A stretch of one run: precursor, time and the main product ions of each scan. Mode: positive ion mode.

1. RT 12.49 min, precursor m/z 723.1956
87.0416 24
99.0785 26
101.0946 15
108.0840 53
115.0728 32
117.0894 100
118.0947 8
137.1055 38
157.1209 18
166.1255 26
173.1151 7
175.1311 79
176.1348 8
195.1501 21
204.1515 14
215.1613 7
233.1734 53
262.1961 8
291.2154 25
349.2543 10
483.3508 8
657.4806 8

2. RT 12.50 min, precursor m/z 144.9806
85.0393 26
86.0420 8
103.9555 10
104.0434 10
114.9544 7
121.9651 68
131.9585 6
144.9810 100

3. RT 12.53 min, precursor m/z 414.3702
80.9442 3
95.0814 2
135.1170 2
140.9558 2
150.1380 2
163.1354 1
173.1177 2
174.0870 2
230.1493 3
244.1520 2
245.1779 1
258.1811 2
265.1567 2
285.8164 2
359.3191 2
371.1513 1
382.3099 2
398.3449 12
399.3473 6
412.3062 2
412.4114 4
414.3717 100

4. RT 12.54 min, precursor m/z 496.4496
204.1390 5
221.1881 67
222.1894 8
285.2423 4
385.3759 6
396.3595 4
403.3930 5
478.4352 10
479.2639 5
479.4177 5
494.5662 100
496.4506 31

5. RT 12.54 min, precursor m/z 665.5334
117.0852 8
151.1121 11
151.1507 6
175.1308 7
233.1731 7
263.2389 6
271.2023 6
281.2007 5
283.2603 6
284.2689 5
311.3000 20
317.2127 8
329.8984 8
377.2372 6
384.3059 6
392.2613 6
522.5971 13
644.9334 6
655.2471 6
663.3824 5
663.5532 6
665.5335 100

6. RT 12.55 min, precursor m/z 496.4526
89.0618 4
175.1510 4
204.0917 5
221.1906 69
222.1926 17
223.1875 6
287.2609 4
296.2361 7
307.2947 8
478.4396 8
480.4536 6
494.5664 100
496.4462 29

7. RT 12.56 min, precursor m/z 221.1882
80.9427 8
81.0688 10
90.9768 15
99.0522 8
139.9176 7
149.1281 8
162.9079 10
184.8880 7
192.1366 5
221.1873 100

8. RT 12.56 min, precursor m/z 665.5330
79.0541 4
99.0809 5
117.0933 7
137.1052 7
166.1298 4
175.1327 7
196.1419 5
231.8185 5
233.1751 6
234.8291 4
263.2413 5
281.2164 4
283.2602 7
291.2132 7
311.2988 5
352.2136 6
397.9089 5
405.2487 5
522.6046 10
621.4103 5
663.4615 7
665.5325 100

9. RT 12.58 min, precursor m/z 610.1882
87.0439 15
117.0874 18
147.0615 18
166.1266 12
167.0495 13
175.1307 27
195.1521 14
221.0875 16
239.0991 28
240.0960 16
266.9984 26
268.0033 13
281.0461 15
285.0081 45
299.0623 54
344.9817 21
355.0677 100
356.0651 36
357.0672 22
415.0297 12
421.9959 14
610.1848 94

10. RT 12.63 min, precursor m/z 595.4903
117.0919 2
149.0436 3
167.0566 2
221.0858 3
233.1715 2
239.0912 4
240.0986 2
266.9967 2
268.0044 3
281.0512 2
285.0061 6
286.0089 3
287.0106 2
299.0591 6
300.0632 3
310.3048 2
355.0701 22
356.0771 4
357.0680 4
371.0999 2
415.0359 2
595.4911 100

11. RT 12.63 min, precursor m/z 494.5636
81.0675 3
98.9816 5
111.1167 2
157.0867 2
190.0191 2
214.1547 2
231.9767 2
238.2289 3
266.7706 3
282.8224 3
285.2296 3
291.3080 7
341.2849 5
375.4045 4
466.4390 3
475.4037 3
477.8424 3
478.4352 12
479.4471 4
491.4343 3
492.4301 6
494.5644 100

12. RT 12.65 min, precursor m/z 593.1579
117.0872 7
147.0633 9
149.0422 13
167.0533 15
221.0806 11
225.0427 6
239.0941 31
240.0943 7
266.9965 20
268.0001 6
268.9807 6
281.0517 17
285.0083 43
286.0096 12
299.0602 29
344.9803 8
355.0678 100
356.0710 33
357.0677 23
373.0748 9
400.9826 10
415.0371 7

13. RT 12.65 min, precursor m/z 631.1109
80.9447 9
99.0721 6
117.0941 10
164.0802 7
175.1315 7
186.1198 6
195.8021 7
234.8313 7
254.1711 7
254.2260 6
261.1646 7
291.2234 7
309.2768 6
356.2218 7
386.7716 6
431.2656 6
545.4934 6
623.4114 7
627.4990 6
628.1149 8
629.5583 9
631.1130 100

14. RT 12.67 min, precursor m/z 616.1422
239.0934 17
240.0957 16
267.9996 12
268.9865 12
285.0113 18
286.0082 13
287.0060 18
299.0596 14
300.0575 11
301.0608 24
302.0555 11
355.0662 22
356.0680 33
357.0664 50
358.0683 40
359.0624 24
402.9808 11
403.9848 11
580.1305 18
613.1810 100
614.1782 61
616.1368 52

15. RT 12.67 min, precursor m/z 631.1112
81.0294 5
108.0857 13
116.0806 5
144.0742 5
161.1157 5
175.1330 10
256.1524 5
261.1272 5
262.2069 7
295.1905 6
309.3153 5
357.1426 5
381.2538 6
421.2695 6
431.2729 8
503.3655 5
540.7040 5
574.3938 6
591.4164 6
599.7162 5
628.5108 8
631.1071 100

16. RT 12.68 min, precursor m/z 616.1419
147.0627 6
149.0448 6
167.0528 8
239.0923 9
240.0931 7
241.0900 8
285.0071 9
286.0098 8
287.0054 9
288.0047 5
299.0625 7
300.0598 9
301.0593 10
355.0693 17
356.0674 26
357.0683 43
358.0665 32
359.0644 17
580.1208 9
613.1812 100
614.1799 46
616.1394 51

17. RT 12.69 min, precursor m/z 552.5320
98.9850 10
252.2697 10
264.2668 100
265.2698 23
278.2861 13
279.2862 6
282.2746 12
491.4181 15
534.5250 83
535.5260 24
536.5068 6
550.6290 20

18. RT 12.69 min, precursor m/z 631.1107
80.9435 9
117.0902 9
133.0868 6
157.1018 6
161.1417 6
175.1317 9
186.1288 6
190.0307 7
277.1798 8
290.2375 7
318.1817 7
371.2180 8
421.2423 5
496.3217 6
501.7241 6
574.5213 6
621.4093 6
628.0903 6
628.5067 6
628.7684 5
629.5639 6
631.1139 100

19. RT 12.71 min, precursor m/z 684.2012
149.0426 42
167.0546 16
175.1314 12
225.0397 31
239.0952 53
240.0920 13
285.0057 20
299.0638 45
341.0210 11
355.0674 48
356.0673 17
359.0268 64
360.0272 20
361.0306 14
400.9956 13
429.0840 77
430.0845 30
431.0833 22
680.7996 12
681.1247 16
681.4537 20
684.2009 100

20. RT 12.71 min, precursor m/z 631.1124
80.9454 9
87.0434 5
108.0845 7
137.1058 13
157.1056 7
173.1157 5
186.1249 5
195.1048 8
245.1697 6
322.2159 7
324.3248 5
415.2316 5
438.2937 6
513.4004 5
527.6586 6
558.5469 6
569.4377 7
574.5159 10
628.4361 10
629.4909 6
629.5486 13
631.1114 100

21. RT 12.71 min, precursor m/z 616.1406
149.0445 9
167.0500 7
239.0949 8
240.0917 7
241.0922 9
285.0072 5
287.0080 9
288.0085 7
299.0598 7
300.0601 8
301.0572 8
355.0711 17
356.0691 21
357.0669 41
358.0691 33
359.0753 7
421.9931 8
580.1227 9
581.1154 6
613.1819 100
614.1780 43
616.1426 37

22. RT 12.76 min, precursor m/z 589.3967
166.1245 1
191.1156 2
194.0363 1
220.1686 2
231.0970 2
233.0715 4
235.0719 1
247.1787 4
250.1013 8
251.1022 1
289.1363 13
290.1381 3
306.1641 6
307.1651 2
309.0814 2
365.1472 1
421.2081 5
423.2040 1
477.2716 7
478.2750 1
533.3314 3
589.3965 100

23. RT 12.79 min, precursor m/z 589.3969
191.1171 1
194.0377 1
220.1686 1
231.0976 1
233.0716 2
234.0774 1
247.1777 1
248.1808 1
250.0996 5
289.1348 4
290.1371 1
306.1620 5
307.1619 1
309.0817 1
365.1470 1
421.2088 2
477.2721 4
479.2610 1
533.3336 2
534.3316 1
587.5520 1
589.3970 100

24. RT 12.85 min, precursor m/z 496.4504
221.1890 100
222.1922 16
289.2853 6
305.2823 4
375.3973 11
403.3896 8
494.5650 42
496.4533 9

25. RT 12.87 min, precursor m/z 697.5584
108.0817 1
115.0727 1
144.1255 1
157.1177 2
175.1305 1
215.1552 1
233.1790 1
284.2654 1
311.2889 1
359.0240 1
413.2738 1
445.1153 1
446.2886 1
485.2659 1
522.6082 1
565.4867 1
694.1616 2
694.5865 1
695.1516 1
695.5812 2
696.0014 1
697.5594 100

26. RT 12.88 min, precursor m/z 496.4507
190.1583 7
221.1894 100
222.1922 15
289.2879 5
303.3034 5
305.2832 5
307.2996 5
375.3983 14
376.4020 5
385.3831 5
403.3963 12
494.5667 21
496.4500 20

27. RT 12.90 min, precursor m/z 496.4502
190.1576 19
221.1888 100
222.1926 14
289.2862 14
303.3070 7
305.2865 4
307.3030 18
375.3985 15
376.3979 5
385.3867 8
403.3936 14
404.3977 6
494.5656 44
496.4522 46

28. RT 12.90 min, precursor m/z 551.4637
87.0452 1
99.0778 1
109.1018 1
153.1161 1
166.9557 1
173.9900 1
245.0074 1
279.2287 1
279.7995 1
284.2563 1
297.3294 1
298.1276 1
321.3167 1
429.7270 1
535.5349 1
548.4506 1
548.5444 1
548.5928 3
549.3232 1
549.4839 2
549.6382 2
551.4645 100

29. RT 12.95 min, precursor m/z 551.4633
98.9804 2
150.0640 2
173.1319 2
181.9845 2
184.8875 1
187.1438 2
215.9991 2
234.9610 2
266.2037 2
279.2317 2
298.3566 2
337.9135 2
355.2842 2
371.0904 2
421.3009 2
467.2442 2
548.3850 2
548.4280 3
548.4637 3
549.4814 3
549.6090 4
551.4664 100

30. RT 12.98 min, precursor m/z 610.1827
80.9470 17
87.0419 14
108.0840 32
115.0860 13
137.1049 18
195.1467 12
239.0924 28
269.9745 15
285.0100 24
291.2165 13
299.0572 33
299.2972 14
355.0674 100
356.0667 31
357.0715 28
371.1002 17
401.9844 12
419.0228 12
435.9504 12
577.1310 32
597.3818 12
610.1819 89

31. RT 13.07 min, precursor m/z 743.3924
80.0504 9
80.9465 13
99.0786 18
108.0839 14
115.0730 10
117.0904 50
137.1048 15
146.1118 8
175.1298 43
195.1474 10
224.1690 7
233.1728 19
607.3968 8
663.4504 15
664.4532 11
685.4321 100
686.4409 59
687.4420 16
740.2401 10
740.4973 22
740.7333 10
743.3970 82

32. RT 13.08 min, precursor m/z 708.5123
108.0828 20
117.0902 13
215.1628 13
316.1969 12
327.0799 16
383.1354 55
439.1957 40
495.2619 75
496.2656 17
551.3331 42
552.3248 26
607.3846 34
608.4073 12
624.2157 13
663.4490 100
664.4571 53
687.4430 16
691.4243 38
691.9194 21
706.0453 12
706.1495 26
706.9651 70

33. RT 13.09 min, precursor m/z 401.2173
116.9782 13
120.0848 9
147.1181 16
190.2033 15
202.1256 10
262.0474 20
264.0303 14
271.1060 9
272.1180 10
278.0901 11
280.0752 14
345.1692 14
347.0917 12
352.6768 100
353.1806 62
353.6774 84
354.1744 32
354.6784 21
360.1855 11
389.7000 26
390.7052 24
390.7501 12

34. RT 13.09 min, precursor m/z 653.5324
108.0850 2
117.0899 2
137.1042 2
167.1316 3
186.1257 2
221.0797 2
233.1715 2
305.8664 3
315.9765 2
355.0642 2
371.2393 2
373.2659 3
392.8911 2
419.7391 2
446.2606 3
486.3388 2
543.0117 2
564.3930 2
565.2026 2
609.7478 3
651.5202 3
653.5316 100

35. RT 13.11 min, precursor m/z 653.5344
151.0758 3
175.1301 4
176.1347 3
220.2162 3
245.8450 3
282.2804 3
283.1690 3
293.0982 3
305.8728 3
355.0681 4
368.7500 3
487.0308 3
543.3320 3
597.3651 3
601.8282 3
616.1656 4
629.9793 4
640.7260 3
651.5840 5
651.6947 2
651.9448 3
653.5320 100

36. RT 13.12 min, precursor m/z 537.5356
254.2477 4
281.2954 16
282.2786 85
283.2814 19
299.3043 21
300.3071 5
310.3089 4
537.5350 100

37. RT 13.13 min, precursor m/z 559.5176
79.0558 2
80.9468 1
83.0462 2
108.0818 2
163.0915 1
175.1369 1
184.8835 1
192.1609 1
215.1647 1
233.1865 2
253.1964 1
276.8068 1
280.2739 1
320.0941 1
323.2309 1
389.2540 1
521.6288 1
541.4611 1
542.4630 1
544.4869 1
557.2037 1
559.5178 100

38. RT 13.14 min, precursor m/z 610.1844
149.0426 14
150.0410 9
221.0804 10
222.0803 14
239.0951 31
267.0009 19
267.9958 17
281.0503 17
285.0082 30
299.0666 25
300.0678 11
354.9018 10
355.0682 100
356.0648 15
357.0622 26
402.9617 16
418.9966 28
593.1606 11
606.5126 10
607.3926 34
608.3802 15
610.1836 90

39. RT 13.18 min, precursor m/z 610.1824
150.0457 7
167.0518 12
221.0802 16
239.0922 25
240.0885 10
267.9959 7
281.0485 9
285.0101 17
286.0099 8
299.0595 32
355.0686 69
356.0716 47
357.0671 15
373.0766 7
400.9773 7
415.0342 8
551.3318 10
577.1356 11
578.1201 10
579.1233 9
607.3922 18
610.1837 100

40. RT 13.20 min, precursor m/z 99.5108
78.9982 13
87.0031 10
88.0022 53
89.0004 36
93.9985 12
97.0082 100
97.0587 9
98.0050 24

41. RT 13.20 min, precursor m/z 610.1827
99.0777 12
147.0638 10
148.0765 8
214.1329 10
225.0364 9
239.0939 19
267.0016 15
281.0519 12
282.0226 12
283.0287 16
285.0101 14
286.0029 13
299.0594 47
300.0634 15
355.0664 61
356.0699 36
357.0635 27
400.9959 13
418.9879 28
577.1148 10
607.3909 28
610.1833 100

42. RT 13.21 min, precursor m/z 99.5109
78.9966 21
79.9930 14
83.9916 10
87.0022 8
88.0021 71
89.9955 9
91.0069 10
94.9304 6
96.0058 6
97.0077 100
98.0076 18

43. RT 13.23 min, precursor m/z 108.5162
86.0036 44
87.0005 45
88.0031 100
95.0116 69
96.0036 95
97.0068 40
98.0141 62
99.9445 24

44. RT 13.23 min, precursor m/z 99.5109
74.9296 7
78.9979 9
88.0031 100
89.0000 41
91.0056 8
91.9889 13
92.9995 6
96.0070 10
97.0078 85
98.0080 28

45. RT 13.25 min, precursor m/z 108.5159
76.9901 14
77.9987 31
86.0025 11
86.9802 11
87.0035 100
95.0047 11
96.9975 25
97.0094 30
97.9162 8
98.0117 79
99.0122 12
99.9427 11
105.0156 12

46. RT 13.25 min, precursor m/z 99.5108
74.9358 7
78.9978 55
79.9943 23
87.0044 40
88.0032 86
89.0021 16
90.9470 6
91.0070 5
92.0047 14
92.9472 8
93.0030 10
97.0081 100
98.0062 21

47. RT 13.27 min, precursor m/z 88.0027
77.0039 23
77.9958 38
86.0057 100
88.0018 12

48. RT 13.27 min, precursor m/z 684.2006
147.0637 20
149.0431 19
167.0535 23
221.0825 13
223.0637 9
225.0404 34
239.0909 39
281.0513 14
285.0065 27
299.0602 30
300.0656 8
341.0186 25
355.0670 49
357.0631 9
359.0260 62
360.0246 28
361.0331 8
402.9759 8
418.9920 10
429.0869 44
430.0903 34
684.2012 100

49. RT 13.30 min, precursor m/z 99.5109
74.9336 8
77.9974 18
79.0051 9
87.0022 77
88.0031 100
88.1256 10
88.9976 9
90.0049 9
90.9202 8
90.9408 10
92.9428 7
92.9992 7
96.0075 17
97.0084 87
97.9911 8
98.0043 17

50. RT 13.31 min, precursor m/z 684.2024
149.0431 26
167.0542 16
225.0412 30
227.0407 9
239.0941 38
266.9971 11
285.0060 10
299.0629 21
300.0623 11
341.0157 28
343.0122 9
355.0665 25
356.0713 18
359.0251 54
360.0255 10
361.0255 20
419.9919 11
429.0930 57
430.0752 22
475.0056 8
664.4463 18
684.2018 100

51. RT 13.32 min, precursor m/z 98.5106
78.9983 6
86.0067 7
87.0026 100
88.0029 28
89.0047 5
90.0072 8
90.9464 4
96.0088 28
96.9574 6
97.0087 32

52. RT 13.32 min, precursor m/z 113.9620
74.9360 1
88.9523 2
89.9464 4
89.9984 2
90.9455 20
92.9456 1
93.9565 2
95.0053 2
99.0050 4
99.9468 1
100.0055 2
100.9408 11
103.9382 2
108.0050 5
108.9566 7
109.0054 2
113.9613 100

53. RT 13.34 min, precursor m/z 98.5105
77.9986 22
79.0194 6
86.0046 4
87.0032 100
88.0025 18
88.9521 7
90.9440 4
94.9835 7
95.0082 6
96.0072 40
97.0073 40

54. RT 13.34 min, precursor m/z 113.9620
74.9314 2
80.9926 2
81.9954 1
90.0008 2
90.9448 22
100.9418 17
102.0378 1
108.9557 5
113.9620 100

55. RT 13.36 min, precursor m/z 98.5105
77.9977 11
86.0043 7
87.0030 100
88.0010 11
90.0069 5
96.0083 28
97.0104 6

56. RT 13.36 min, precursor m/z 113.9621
89.0028 1
90.9461 30
91.0018 1
100.9419 14
108.9582 5
113.9617 100

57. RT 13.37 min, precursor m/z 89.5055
77.9968 10
86.0047 12
87.0025 100
88.0027 5

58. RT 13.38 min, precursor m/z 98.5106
77.9971 12
86.0061 5
87.0026 100
88.0227 6
89.0014 4
90.0040 4
90.9432 8
96.0085 93
97.0083 7

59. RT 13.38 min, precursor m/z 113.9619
90.9460 25
99.0033 1
100.9416 14
108.9551 4
113.9618 100

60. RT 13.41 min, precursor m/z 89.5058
77.9980 12
86.0042 5
87.0030 100

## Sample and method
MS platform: maXis
Run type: standard
Method: maXis
Material: monactin
Study: Standards and Controls Relating to Belizean Sediment Metabolome Analysis
